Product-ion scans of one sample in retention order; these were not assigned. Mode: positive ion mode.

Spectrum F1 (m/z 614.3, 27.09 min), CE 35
TOP, over 70%: 467.2
MID, 10 to 30%: 448.8, 449.5, 596.2, 596.9
LOW, up to 10%: 285.2, 289.3, 307.1, 308.1, 320.4, 346.2, 364.4, 374.2, 396.2, 399.5, 400.4, 401.3, 402.4, 415.2, 450.3, 451.5, 452.6, 468.1, 510.9, 530.9, 539.2, 540.0, 540.9, 544.0, 555.8, 566.7, 567.6, 578.3, 581.1, 582.5

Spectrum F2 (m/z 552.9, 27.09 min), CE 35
TOP, over 70%: 362.2
HIGH, 30 to 70%: 361.2
MID, 10 to 30%: 363.3, 421.0, 425.8, 439.0, 445.5, 457.2, 460.6, 466.0, 489.8, 495.0, 498.3, 519.8, 526.9, 533.6, 538.6, 542.0
LOW, up to 10%: 333.2, 364.3, 413.8, 417.2, 451.4, 453.0, 453.8, 454.9, 472.7, 481.4, 490.9, 496.0, 504.4, 510.3, 528.1, 535.6, 536.2, 544.6

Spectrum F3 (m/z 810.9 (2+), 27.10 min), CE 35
TOP, over 70%: 736.6
HIGH, 30 to 70%: 680.1
MID, 10 to 30%: 666.0, 788.2, 1164.6
LOW, up to 10%: 308.3, 456.2, 538.4, 666.9, 681.0, 722.4, 723.1, 727.8, 737.5, 789.0, 793.5, 801.7, 994.5, 1065.5, 1066.5, 1165.6, 1166.6, 1221.5, 1222.6

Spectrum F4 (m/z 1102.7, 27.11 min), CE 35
TOP, over 70%: 665.3, 666.3
HIGH, 30 to 70%: 647.3, 648.2, 1084.7
MID, 10 to 30%: 485.3, 486.3, 892.5, 971.5, 1044.5, 1083.6
LOW, up to 10%: 339.2, 357.3, 391.2, 487.3, 504.4, 505.3, 514.3, 537.2, 598.8, 607.3, 608.4, 731.4, 746.4, 834.6, 835.4, 860.6, 875.3, 876.3, 891.5, 893.5, 970.5, 988.6, 989.6, 1043.7, 1074.8

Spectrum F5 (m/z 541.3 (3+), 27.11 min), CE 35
TOP, over 70%: 736.8
MID, 10 to 30%: 491.4
LOW, up to 10%: 492.2, 498.2, 509.9, 525.3, 526.0, 680.2

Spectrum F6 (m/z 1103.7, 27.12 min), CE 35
TOP, over 70%: 666.3, 667.3
HIGH, 30 to 70%: 665.3, 1045.5, 1085.5
MID, 10 to 30%: 485.4, 486.4, 487.3, 647.4, 648.4, 649.3, 971.6, 1058.0
LOW, up to 10%: 339.4, 340.3, 357.3, 374.1, 392.3, 515.3, 537.4, 608.3, 620.3, 747.4, 766.0, 822.8, 892.6, 893.5, 894.4, 972.6, 981.5, 989.5, 990.6, 1020.6, 1058.8, 1075.5, 1087.9

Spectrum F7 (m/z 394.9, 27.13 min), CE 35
TOP, over 70%: 376.8
HIGH, 30 to 70%: 350.1, 363.4, 377.5
MID, 10 to 30%: 145.2, 227.2, 236.8, 238.2, 253.4, 296.4, 308.1, 311.8, 318.9, 326.0, 351.4, 354.0, 367.0, 371.8, 385.9
LOW, up to 10%: 140.0, 191.1, 255.1, 282.1, 293.3, 332.3, 339.1, 348.3, 378.4

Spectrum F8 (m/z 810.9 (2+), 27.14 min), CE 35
TOP, over 70%: 680.1, 736.4
HIGH, 30 to 70%: 737.0
MID, 10 to 30%: 666.1, 722.7, 727.7, 787.9, 788.5, 1065.4, 1164.5, 1165.5, 1221.6
LOW, up to 10%: 308.2, 399.3, 439.2, 456.3, 538.1, 555.3, 667.1, 671.2, 672.0, 680.9, 728.7, 780.7, 792.8, 793.4, 794.1, 801.4, 802.0, 994.5, 995.6, 1066.5, 1166.6, 1222.6, 1358.6

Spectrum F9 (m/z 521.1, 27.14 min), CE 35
TOP, over 70%: 345.1

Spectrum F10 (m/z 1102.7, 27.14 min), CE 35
TOP, over 70%: 665.3, 666.3
HIGH, 30 to 70%: 648.4, 1084.5
MID, 10 to 30%: 485.3, 486.3, 607.2, 647.3, 892.4, 1043.7, 1044.5
LOW, up to 10%: 339.2, 340.1, 372.4, 391.3, 392.3, 487.3, 504.3, 505.4, 514.2, 598.4, 608.5, 632.2, 633.2, 731.5, 745.5, 746.6, 834.3, 858.5, 860.3, 891.6, 893.3, 970.6, 971.6, 989.5, 1074.7

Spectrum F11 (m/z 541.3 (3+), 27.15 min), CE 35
TOP, over 70%: 736.8
MID, 10 to 30%: 491.6
LOW, up to 10%: 498.2, 510.0, 525.8, 680.2

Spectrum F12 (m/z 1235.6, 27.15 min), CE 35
TOP, over 70%: 1155.4
HIGH, 30 to 70%: 937.6, 1066.5, 1173.3, 1217.5
MID, 10 to 30%: 912.5

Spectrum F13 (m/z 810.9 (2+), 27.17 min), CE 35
TOP, over 70%: 736.4
HIGH, 30 to 70%: 679.8, 680.5, 737.0
MID, 10 to 30%: 666.0, 722.6, 788.2, 1065.5, 1164.6, 1165.5
LOW, up to 10%: 308.3, 456.3, 538.3, 555.3, 666.8, 671.5, 681.6, 727.3, 728.1, 752.8, 789.0, 792.8, 793.6, 801.7, 994.4, 1066.5, 1166.5, 1221.5, 1222.5

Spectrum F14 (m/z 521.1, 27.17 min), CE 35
TOP, over 70%: 345.2

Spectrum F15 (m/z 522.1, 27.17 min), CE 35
TOP, over 70%: 346.1
HIGH, 30 to 70%: 345.1

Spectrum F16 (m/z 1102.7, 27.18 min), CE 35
TOP, over 70%: 665.3, 666.4
HIGH, 30 to 70%: 648.3, 1044.4, 1084.6
MID, 10 to 30%: 485.3, 486.3, 607.4, 647.3, 892.4
LOW, up to 10%: 339.2, 391.2, 487.4, 504.3, 537.0, 598.4, 608.3, 620.5, 632.4, 633.4, 637.3, 713.5, 746.4, 747.3, 833.7, 858.7, 860.1, 874.6, 891.5, 893.2, 923.2, 971.5, 989.1, 1074.5, 1083.8

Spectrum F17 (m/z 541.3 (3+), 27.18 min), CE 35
TOP, over 70%: 736.8
MID, 10 to 30%: 491.6, 737.4
LOW, up to 10%: 498.5, 509.9, 525.9, 583.1, 680.1

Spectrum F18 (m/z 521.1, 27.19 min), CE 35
TOP, over 70%: 345.1

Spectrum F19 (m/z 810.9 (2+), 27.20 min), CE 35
TOP, over 70%: 736.6
HIGH, 30 to 70%: 680.1
MID, 10 to 30%: 666.1, 788.1, 793.2, 1164.5
LOW, up to 10%: 308.3, 456.3, 538.4, 681.0, 722.4, 723.1, 727.7, 737.5, 789.0, 794.2, 801.7, 994.5, 1065.5, 1066.5, 1165.5, 1166.6, 1221.6, 1222.7

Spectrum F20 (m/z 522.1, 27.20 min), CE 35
TOP, over 70%: 346.1
HIGH, 30 to 70%: 345.1

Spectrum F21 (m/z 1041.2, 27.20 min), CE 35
TOP, over 70%: 1022.4

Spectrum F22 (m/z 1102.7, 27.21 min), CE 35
TOP, over 70%: 665.3, 666.4
HIGH, 30 to 70%: 1084.7
MID, 10 to 30%: 485.4, 486.4, 647.4, 648.4, 892.4, 1043.5, 1044.5, 1083.7
LOW, up to 10%: 339.2, 340.1, 357.3, 372.3, 391.3, 487.4, 504.3, 514.4, 536.1, 598.2, 599.4, 607.4, 608.4, 619.3, 632.3, 745.5, 746.5, 835.5, 874.6, 891.4, 893.4, 970.5, 971.5, 989.4, 1074.6

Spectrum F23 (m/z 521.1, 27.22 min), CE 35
TOP, over 70%: 345.1

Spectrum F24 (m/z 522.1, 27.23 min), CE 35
TOP, over 70%: 346.1
HIGH, 30 to 70%: 345.2

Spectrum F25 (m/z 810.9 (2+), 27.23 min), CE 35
TOP, over 70%: 680.2, 736.4, 737.0
HIGH, 30 to 70%: 666.1, 788.1, 1164.5
MID, 10 to 30%: 722.4, 723.1, 793.5, 1065.4, 1165.5, 1221.6, 1222.6
LOW, up to 10%: 308.2, 421.3, 439.1, 456.2, 538.3, 555.3, 609.3, 626.3, 667.1, 671.2, 681.5, 688.4, 714.1, 728.1, 789.0, 792.8, 801.7, 994.5, 995.6, 1066.4, 1136.7, 1166.5, 1358.9

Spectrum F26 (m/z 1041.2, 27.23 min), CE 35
TOP, over 70%: 673.4
HIGH, 30 to 70%: 814.4

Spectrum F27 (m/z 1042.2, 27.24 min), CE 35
TOP, over 70%: 879.2
HIGH, 30 to 70%: 910.6

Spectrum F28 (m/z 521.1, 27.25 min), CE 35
TOP, over 70%: 345.1

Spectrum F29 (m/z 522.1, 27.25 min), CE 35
TOP, over 70%: 346.1
HIGH, 30 to 70%: 345.2

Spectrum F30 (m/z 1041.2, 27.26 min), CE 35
TOP, over 70%: 759.2
HIGH, 30 to 70%: 773.6, 865.4

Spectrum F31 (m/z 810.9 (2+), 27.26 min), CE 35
TOP, over 70%: 736.3, 737.0
HIGH, 30 to 70%: 679.8, 680.5, 788.2
MID, 10 to 30%: 666.2, 722.6, 1065.5, 1164.5, 1165.6, 1221.7
LOW, up to 10%: 308.3, 421.3, 439.4, 456.2, 538.3, 681.6, 727.8, 728.8, 780.8, 789.0, 792.9, 793.6, 794.6, 801.7, 994.3, 995.5, 1066.5, 1136.6, 1166.6, 1222.7

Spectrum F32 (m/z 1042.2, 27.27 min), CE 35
TOP, over 70%: 702.1, 713.5
HIGH, 30 to 70%: 687.8, 755.5
MID, 10 to 30%: 645.0, 731.5

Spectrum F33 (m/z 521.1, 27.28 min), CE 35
TOP, over 70%: 345.1

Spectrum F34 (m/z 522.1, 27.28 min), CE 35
TOP, over 70%: 346.1
HIGH, 30 to 70%: 345.2

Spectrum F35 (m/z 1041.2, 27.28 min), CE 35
TOP, over 70%: 294.3, 879.2
MID, 10 to 30%: 925.7

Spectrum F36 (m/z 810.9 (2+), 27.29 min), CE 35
TOP, over 70%: 736.4, 737.0
HIGH, 30 to 70%: 679.9, 680.5
MID, 10 to 30%: 666.0, 722.6, 788.2, 793.2, 801.6, 1065.5, 1164.6, 1165.5, 1221.7
LOW, up to 10%: 308.2, 439.2, 456.3, 538.4, 667.0, 671.3, 672.0, 681.4, 723.4, 727.6, 728.3, 788.9, 794.0, 994.5, 1066.5, 1166.7, 1222.7, 1223.7, 1358.7

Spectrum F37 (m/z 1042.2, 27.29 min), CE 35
TOP, over 70%: 705.3, 879.5
MID, 10 to 30%: 566.4, 718.8, 966.8, 1024.0

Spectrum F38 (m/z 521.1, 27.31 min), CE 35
TOP, over 70%: 345.1

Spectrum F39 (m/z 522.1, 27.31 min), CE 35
TOP, over 70%: 346.2
HIGH, 30 to 70%: 345.2

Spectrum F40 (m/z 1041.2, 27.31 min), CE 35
TOP, over 70%: 772.1, 803.5
HIGH, 30 to 70%: 354.5, 602.9, 639.2

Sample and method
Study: Comparison of leaf metabolites among spinach varieties 2
